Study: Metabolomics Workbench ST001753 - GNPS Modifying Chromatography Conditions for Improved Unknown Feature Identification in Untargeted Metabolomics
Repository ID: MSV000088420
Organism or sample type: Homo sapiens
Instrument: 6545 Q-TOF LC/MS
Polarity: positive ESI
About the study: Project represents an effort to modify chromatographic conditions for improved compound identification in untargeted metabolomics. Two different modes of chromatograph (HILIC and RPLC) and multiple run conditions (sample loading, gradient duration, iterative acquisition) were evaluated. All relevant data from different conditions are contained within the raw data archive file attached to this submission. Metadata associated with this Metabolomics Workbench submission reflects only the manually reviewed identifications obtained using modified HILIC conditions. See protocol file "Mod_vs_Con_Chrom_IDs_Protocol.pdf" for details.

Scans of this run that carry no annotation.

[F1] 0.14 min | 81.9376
54.042 = 999, 79.939 = 176

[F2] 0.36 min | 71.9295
42.034 = 999, 42.060 = 31, 43.055 = 211, 44.050 = 863, 55.053 = 123,
55.934 = 549, 55.958 = 118, 56.049 = 78, 56.111 = 41, 56.223 = 14,
57.056 = 45, 71.929 = 446

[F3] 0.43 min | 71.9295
40.187 = 39, 42.035 = 867, 44.050 = 910, 55.054 = 437, 55.079 = 12,
55.935 = 999, 56.050 = 718, 57.941 = 56, 70.063 = 74, 70.273 = 82,
71.929 = 773

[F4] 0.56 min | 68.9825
41.038 = 53, 41.321 = 113, 42.034 = 999, 42.135 = 43, 51.985 = 227,
52.941 = 344, 65.965 = 252

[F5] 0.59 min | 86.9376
42.034 = 163, 42.966 = 214, 53.939 = 312, 55.934 = 90, 57.933 = 33,
69.934 = 999, 69.964 = 20, 70.942 = 980, 70.980 = 12

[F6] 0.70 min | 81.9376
54.034 = 999

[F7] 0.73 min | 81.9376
40.988 = 999, 41.013 = 47, 55.934 = 709, 55.958 = 42, 71.931 = 298,
77.038 = 644

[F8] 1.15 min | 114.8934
40.962 = 999, 44.050 = 808, 59.013 = 81

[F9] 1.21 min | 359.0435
126.974 = 20, 132.003 = 54, 134.019 = 33, 138.051 = 33, 146.018 = 20,
160.034 = 33, 175.042 = 16, 180.901 = 20, 199.990 = 136, 204.024 = 140,
217.055 = 15, 226.005 = 47, 241.016 = 25, 243.032 = 14, 255.032 = 67,
257.047 = 52, 269.048 = 664, 271.061 = 22, 301.037 = 184, 313.039 = 20,
315.051 = 94, 359.042 = 999

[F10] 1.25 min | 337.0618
62.982 = 16, 132.003 = 92, 138.052 = 67, 146.019 = 52, 147.024 = 14,
160.034 = 21, 175.045 = 42, 178.009 = 53, 203.076 = 215, 204.023 = 362,
204.077 = 19, 205.026 = 11, 217.055 = 53, 221.048 = 27, 233.050 = 70,
235.068 = 20, 247.065 = 81, 261.044 = 24, 279.056 = 250, 280.061 = 12,
293.071 = 18, 337.061 = 999

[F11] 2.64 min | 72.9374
42.033 = 29, 43.018 = 97, 44.050 = 23, 44.980 = 60, 44.992 = 21,
45.351 = 10, 53.037 = 60, 55.017 = 77, 55.055 = 113, 55.934 = 999,
55.963 = 19, 56.048 = 14, 56.965 = 19, 58.024 = 34, 58.040 = 10,
58.061 = 57, 72.937 = 858

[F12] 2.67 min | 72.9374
44.050 = 49, 44.992 = 39, 45.034 = 123, 45.054 = 81, 55.017 = 9,
55.054 = 54, 55.935 = 786, 56.056 = 34, 56.301 = 12, 57.057 = 183,
57.987 = 38, 58.041 = 87, 72.937 = 999

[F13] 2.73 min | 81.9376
40.988 = 999, 67.043 = 74

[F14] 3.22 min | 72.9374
40.031 = 29, 43.038 = 21, 44.051 = 42, 44.980 = 160, 44.992 = 56,
45.034 = 39, 55.935 = 628, 56.058 = 8, 57.060 = 11, 72.937 = 999

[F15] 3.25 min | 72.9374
42.034 = 40, 44.050 = 69, 44.979 = 111, 44.990 = 38, 45.010 = 17,
55.018 = 37, 55.053 = 13, 55.935 = 704, 56.050 = 21, 56.964 = 31,
57.986 = 34, 72.937 = 999

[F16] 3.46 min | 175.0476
52.940 = 193, 56.941 = 139, 59.067 = 521, 60.054 = 162, 70.064 = 553,
84.959 = 999, 86.952 = 154, 88.981 = 362, 98.983 = 670, 100.958 = 79,
100.991 = 598, 113.960 = 798, 129.975 = 318, 129.987 = 123, 130.943 = 238,
133.927 = 660, 133.969 = 29, 146.084 = 478, 146.893 = 636, 146.908 = 696,
158.067 = 102, 175.045 = 284

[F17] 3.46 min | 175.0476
48.984 = 303, 56.942 = 330, 56.965 = 422, 60.056 = 689, 70.065 = 999,
71.953 = 490, 84.958 = 315, 86.951 = 136, 88.978 = 85, 92.900 = 186,
96.044 = 240, 98.985 = 829, 99.968 = 71, 100.954 = 101, 102.999 = 329,
104.956 = 58, 104.974 = 126, 110.968 = 195, 114.974 = 62, 130.063 = 618,
145.970 = 253, 157.097 = 138

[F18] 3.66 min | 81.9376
40.987 = 843, 49.945 = 802, 55.018 = 510, 55.054 = 999, 80.055 = 891

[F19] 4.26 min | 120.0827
42.031 = 31, 51.020 = 13, 77.035 = 428, 91.050 = 168, 93.066 = 92,
102.042 = 20, 103.050 = 999, 118.060 = 16

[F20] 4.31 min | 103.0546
51.019 = 124, 77.034 = 999

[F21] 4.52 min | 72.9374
42.034 = 45, 44.050 = 91, 45.033 = 20, 55.054 = 110, 55.935 = 601,
56.964 = 8, 72.937 = 999

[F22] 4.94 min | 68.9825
40.987 = 98, 42.034 = 999, 62.482 = 855, 65.965 = 631

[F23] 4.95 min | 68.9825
40.493 = 106, 41.039 = 568, 42.034 = 999, 42.064 = 32, 43.601 = 114,
45.235 = 78

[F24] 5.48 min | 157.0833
42.033 = 47, 51.940 = 122, 52.948 = 218, 56.942 = 67, 56.965 = 999,
57.061 = 25, 57.932 = 92, 72.987 = 99, 74.933 = 129, 83.930 = 452,
84.938 = 90, 85.076 = 35, 95.016 = 87, 96.937 = 426, 96.955 = 118,
97.935 = 118, 97.968 = 94, 114.945 = 59, 118.920 = 76, 119.036 = 48

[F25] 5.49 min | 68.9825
40.986 = 107, 41.039 = 850, 42.035 = 999, 42.062 = 28, 55.934 = 106

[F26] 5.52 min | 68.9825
41.038 = 642, 41.051 = 84, 41.061 = 37, 41.145 = 106, 41.164 = 51,
42.034 = 999, 65.966 = 161, 68.983 = 88

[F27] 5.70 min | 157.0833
51.941 = 768, 52.948 = 900, 66.985 = 635, 67.017 = 25, 67.032 = 25,
68.936 = 391, 72.987 = 999, 81.069 = 653, 83.929 = 504, 84.930 = 140,
96.935 = 140, 102.090 = 918, 108.958 = 402, 120.948 = 142, 138.948 = 90,
155.067 = 750, 155.120 = 35

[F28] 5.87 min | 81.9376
41.038 = 518, 62.961 = 297, 79.054 = 999

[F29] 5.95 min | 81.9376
40.987 = 939, 79.053 = 389, 80.058 = 999

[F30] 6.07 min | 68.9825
41.038 = 999, 41.114 = 337, 42.319 = 338, 52.940 = 675

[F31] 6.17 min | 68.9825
40.987 = 98, 41.003 = 476, 41.040 = 283, 42.034 = 999, 42.058 = 46,
68.983 = 232

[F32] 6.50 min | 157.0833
51.940 = 884, 52.948 = 358, 56.939 = 49, 56.966 = 316, 70.959 = 268,
81.017 = 182, 83.929 = 999, 84.936 = 119, 85.943 = 291, 96.936 = 417,
108.948 = 230, 108.980 = 10, 116.983 = 26, 127.053 = 381, 130.063 = 141,
138.947 = 65

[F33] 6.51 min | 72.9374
44.993 = 107, 45.035 = 90, 55.935 = 861, 56.838 = 10, 56.935 = 33,
56.966 = 9, 72.937 = 999

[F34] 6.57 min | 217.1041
84.934 = 33, 109.064 = 38, 113.999 = 14, 144.916 = 107, 144.974 = 6,
167.858 = 80, 180.920 = 124, 185.861 = 155, 185.914 = 10, 198.928 = 536,
198.973 = 21, 199.111 = 53, 199.140 = 17, 199.926 = 113, 208.923 = 91,
217.104 = 999

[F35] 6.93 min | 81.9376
41.004 = 739, 54.034 = 999, 67.041 = 889

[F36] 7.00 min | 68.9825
42.034 = 999

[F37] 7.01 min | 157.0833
50.955 = 149, 51.940 = 710, 51.968 = 20, 52.948 = 999, 53.949 = 267,
54.948 = 705, 56.964 = 50, 68.944 = 164, 72.936 = 81, 83.928 = 424,
85.011 = 269, 92.965 = 512, 93.008 = 27, 96.044 = 108, 96.937 = 588,
99.016 = 60, 126.945 = 42, 127.861 = 73

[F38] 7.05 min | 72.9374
43.000 = 10, 44.050 = 25, 44.993 = 113, 55.935 = 761, 56.935 = 21,
72.937 = 999

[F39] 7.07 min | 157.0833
43.011 = 172, 43.054 = 253, 51.940 = 245, 52.948 = 999, 52.975 = 24,
54.948 = 361, 59.930 = 120, 68.963 = 124, 70.957 = 251, 83.927 = 83,
84.934 = 132, 87.035 = 156, 96.938 = 239, 97.936 = 241, 97.967 = 125,
108.947 = 135, 122.988 = 169, 124.966 = 141, 138.951 = 83

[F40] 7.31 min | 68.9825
40.019 = 77, 41.039 = 999, 42.035 = 243

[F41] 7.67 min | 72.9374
44.050 = 36, 44.992 = 157, 45.052 = 11, 45.108 = 13, 55.935 = 829,
72.937 = 999

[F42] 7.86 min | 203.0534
56.962 = 124, 69.019 = 106, 70.940 = 539, 72.078 = 152, 107.046 = 225,
113.026 = 389, 113.042 = 297, 114.883 = 200, 128.870 = 397, 129.067 = 283,
137.028 = 286, 140.915 = 679, 140.959 = 34, 144.901 = 246, 158.965 = 140,
161.026 = 146, 161.907 = 161, 161.924 = 44, 183.006 = 290, 203.051 = 999

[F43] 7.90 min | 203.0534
67.935 = 999, 69.019 = 985, 70.065 = 621, 98.923 = 196, 109.100 = 163,
111.013 = 770, 111.028 = 430, 112.877 = 232, 112.990 = 423, 113.040 = 83,
119.063 = 72, 121.027 = 393, 130.977 = 797, 131.021 = 80, 131.057 = 249,
143.860 = 151, 152.865 = 480, 156.077 = 432, 156.867 = 72, 184.878 = 84,
184.923 = 406, 185.078 = 759

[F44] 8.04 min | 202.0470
67.932 = 264, 84.958 = 999, 105.034 = 268, 111.889 = 125, 113.039 = 196,
113.885 = 182, 127.909 = 369, 127.943 = 36, 141.862 = 278, 156.133 = 62,
158.045 = 88, 184.070 = 36

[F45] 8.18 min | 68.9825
40.598 = 18, 41.003 = 143, 41.039 = 349, 42.034 = 222, 57.486 = 999,
57.517 = 53, 65.965 = 210

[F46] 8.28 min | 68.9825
40.988 = 698, 41.013 = 37, 41.039 = 92, 42.035 = 999, 42.058 = 46

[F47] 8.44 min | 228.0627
84.938 = 616, 84.963 = 45, 84.980 = 20, 166.872 = 133, 166.953 = 603,
167.013 = 26, 170.019 = 999, 170.061 = 31, 184.027 = 88

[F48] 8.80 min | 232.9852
62.982 = 256, 70.977 = 265, 74.006 = 999, 74.043 = 30, 127.864 = 85,
128.871 = 408, 129.020 = 606, 129.058 = 36, 153.025 = 621, 161.903 = 63,
163.965 = 48, 168.868 = 365, 168.906 = 52, 169.028 = 116, 169.145 = 49,
172.857 = 375, 175.997 = 236, 192.035 = 523, 232.988 = 239

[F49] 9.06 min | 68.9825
41.022 = 271, 41.038 = 999, 41.062 = 29, 42.034 = 860, 49.081 = 324

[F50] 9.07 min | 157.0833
51.938 = 34, 52.948 = 920, 55.054 = 458, 55.082 = 17, 72.984 = 87,
79.947 = 113, 83.930 = 60, 84.023 = 79, 86.098 = 277, 96.938 = 999,
98.034 = 42, 111.076 = 421, 111.107 = 27, 111.939 = 305, 111.979 = 13,
117.058 = 338

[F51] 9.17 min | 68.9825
40.987 = 116, 41.039 = 596, 42.034 = 999

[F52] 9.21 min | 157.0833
52.947 = 305, 53.939 = 270, 56.942 = 220, 57.934 = 147, 69.019 = 310,
69.071 = 148, 72.986 = 165, 73.934 = 100, 83.930 = 522, 96.919 = 130,
96.937 = 999, 96.972 = 212, 96.998 = 16, 108.963 = 338, 110.136 = 69,
116.060 = 141, 116.976 = 225, 126.957 = 30

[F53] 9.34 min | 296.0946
51.939 = 158, 52.947 = 12, 72.079 = 75, 107.083 = 95, 139.073 = 51,
139.881 = 35, 147.017 = 72, 152.054 = 278, 154.070 = 38, 164.091 = 37,
164.875 = 27, 181.095 = 29, 190.082 = 31, 191.182 = 50, 215.915 = 95,
218.116 = 93, 249.838 = 10, 254.875 = 56, 264.882 = 24, 278.095 = 76,
278.850 = 42, 296.094 = 999

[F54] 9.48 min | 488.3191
86.095 = 86, 175.116 = 104, 201.127 = 57, 262.163 = 12, 271.179 = 11,
289.201 = 39, 357.935 = 14, 360.271 = 22, 378.900 = 17, 423.880 = 22,
425.297 = 11, 428.867 = 5, 442.727 = 52, 451.165 = 8, 457.071 = 13,
471.299 = 31, 488.318 = 999

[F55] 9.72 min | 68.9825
41.039 = 216, 42.035 = 999

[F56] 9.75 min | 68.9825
41.040 = 397, 41.064 = 20, 42.034 = 999, 68.982 = 180

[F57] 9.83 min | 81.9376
55.041 = 608, 55.934 = 307, 65.037 = 502, 67.041 = 999

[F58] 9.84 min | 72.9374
42.033 = 8, 44.050 = 68, 44.996 = 104, 55.054 = 26, 55.935 = 668,
56.049 = 18, 57.058 = 40, 64.969 = 10, 72.937 = 999

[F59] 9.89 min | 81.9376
54.042 = 999, 55.017 = 874, 67.040 = 751, 79.942 = 637

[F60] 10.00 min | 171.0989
52.946 = 140, 53.947 = 321, 71.948 = 592, 71.966 = 86, 72.080 = 174,
78.949 = 327, 82.958 = 47, 93.944 = 265, 94.974 = 324, 96.936 = 190,
97.938 = 999, 98.939 = 264, 104.957 = 676, 120.953 = 98, 122.899 = 73,
122.969 = 390, 142.077 = 92

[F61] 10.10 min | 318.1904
56.052 = 999, 60.082 = 928, 84.958 = 472, 95.087 = 604, 135.967 = 619,
139.072 = 826, 140.074 = 175, 148.110 = 539, 157.082 = 201, 160.986 = 653,
164.876 = 246, 180.950 = 301, 187.064 = 239, 200.949 = 340, 212.832 = 464,
224.904 = 320, 225.100 = 546, 241.103 = 402, 245.798 = 168, 255.847 = 340,
274.104 = 479, 300.845 = 185

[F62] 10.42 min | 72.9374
41.039 = 70, 42.034 = 13, 43.018 = 33, 44.991 = 33, 45.034 = 143,
55.935 = 535, 56.038 = 8, 56.943 = 15, 58.061 = 8, 72.937 = 999

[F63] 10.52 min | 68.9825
40.494 = 40, 41.038 = 56, 42.034 = 999, 42.159 = 43, 42.390 = 175
